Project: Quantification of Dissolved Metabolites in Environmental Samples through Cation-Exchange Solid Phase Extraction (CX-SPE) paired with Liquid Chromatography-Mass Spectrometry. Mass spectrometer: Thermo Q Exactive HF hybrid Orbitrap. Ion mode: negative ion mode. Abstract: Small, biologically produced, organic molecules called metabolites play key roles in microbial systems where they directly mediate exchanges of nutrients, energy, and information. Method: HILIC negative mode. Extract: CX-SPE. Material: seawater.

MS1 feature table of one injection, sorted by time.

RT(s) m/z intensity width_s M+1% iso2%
69 205.073 4.7e4 16 - -
69 240.089 4.5e4 20 - -
69 131.061 3.9e4 14 - -
70 158.046 7.9e4 19 - -
70 227.215 5.0e4 9 - -
70 229.084 4.9e4 13 - -
70 200.057 4.4e4 20 - -
70 66.017 4.1e4 6 - -
70 180.077 3.7e4 8 - -
71 61.017 7.6e4 18 - -
71 61.027 6.8e4 19 - -
71 228.932 5.0e4 10 - -
71 61.010 4.9e4 19 - -
72 167.053 1.3e5 35 - -
72 378.146 6.2e4 51 - -
72 147.019 3.9e4 27 - -
73 239.093 4.3e4 25 - -
74 134.864 5.3e4 26 - -
74 379.138 3.9e4 51 - -
75 61.005 4.0e4 13 - -
78 167.053 1.2e5 5 - -
78 108.039 6.8e4 11 - -
78 254.104 3.8e4 22 - -
80 100.960 5.4e4 13 - -
80 312.172 4.7e4 76 - -
80 170.101 4.6e4 74 - -
80 227.057 3.6e4 9 - -
81 253.084 8.8e4 8 - -
81 132.867 8.2e4 86 - -
81 334.182 6.5e4 8 - -
81 298.944 4.1e4 5 - -
81 228.205 3.6e4 9 - -
82 167.053 1.2e5 6 - -
83 298.130 5.2e4 7 - -
83 151.039 4.2e4 17 - -
83 223.029 3.9e4 11 - -
84 90.009 3.0e5 5 - -
84 93.008 2.5e5 6 - -
84 146.072 2.4e5 9 - -
84 134.071 1.6e5 9 - -
84 228.043 1.5e5 8 - -
84 160.051 1.1e5 9 - -
84 165.040 1.1e5 11 - -
84 151.062 9.2e4 4 - -
84 76.987 8.8e4 11 - -
84 191.094 8.7e4 12 - -
84 123.901 7.7e4 61 - -
84 191.057 6.2e4 9 - -
84 146.046 6.0e4 13 - -
84 205.073 5.8e4 8 - -
84 147.030 5.6e4 7 - -
84 229.084 5.3e4 8 - -
84 125.071 4.9e4 11 - -
84 236.093 4.8e4 6 - -
84 271.993 4.7e4 7 - -
84 199.062 4.2e4 10 - -
84 215.068 4.0e4 7 - -
84 252.100 4.0e4 9 - -
84 195.139 4.0e4 8 - -
84 160.070 4.0e4 8 - -
84 223.074 4.0e4 7 - -
84 147.056 4.0e4 10 - -
85 252.088 1.3e5 9 - -
85 239.129 1.1e5 6 - -
85 168.989 8.3e4 7 - -
85 277.145 7.7e4 12 - -
85 212.979 6.9e4 6 - -
85 273.991 6.4e4 6 - -
85 119.034 5.8e4 23 - -
85 251.096 5.5e4 7 - -
85 230.040 5.1e4 6 - -
85 386.183 4.3e4 15 - -
85 235.953 4.0e4 5 - -
86 224.056 2.2e5 7 - -
86 253.145 1.3e5 10 - -
86 209.155 9.7e4 7 - -
86 207.139 6.9e4 10 - -
86 169.061 6.5e4 10 - -
86 221.155 6.2e4 19 - -
86 298.072 6.0e4 6 - -
86 301.109 4.6e4 8 - -
86 170.082 4.2e4 31 - -
86 219.139 4.1e4 6 - -
86 302.043 3.6e4 5 - -
87 61.002 1.6e5 5 - -
87 281.119 1.5e5 8 - -
87 245.118 6.4e4 7 - -
87 231.160 6.1e4 5 - -
87 241.145 5.8e4 9 - -
87 225.052 4.9e4 4 - -
87 303.124 4.3e4 8 - -
88 61.017 9.7e4 8 - -
88 230.140 6.1e4 5 - -
88 289.054 6.0e4 4 - -
88 281.082 5.8e4 5 - -
88 301.145 5.0e4 8 - -
88 233.082 4.9e4 6 - -
88 247.061 4.6e4 7 - -
88 329.140 4.4e4 5 - -
88 233.020 4.4e4 4 - -
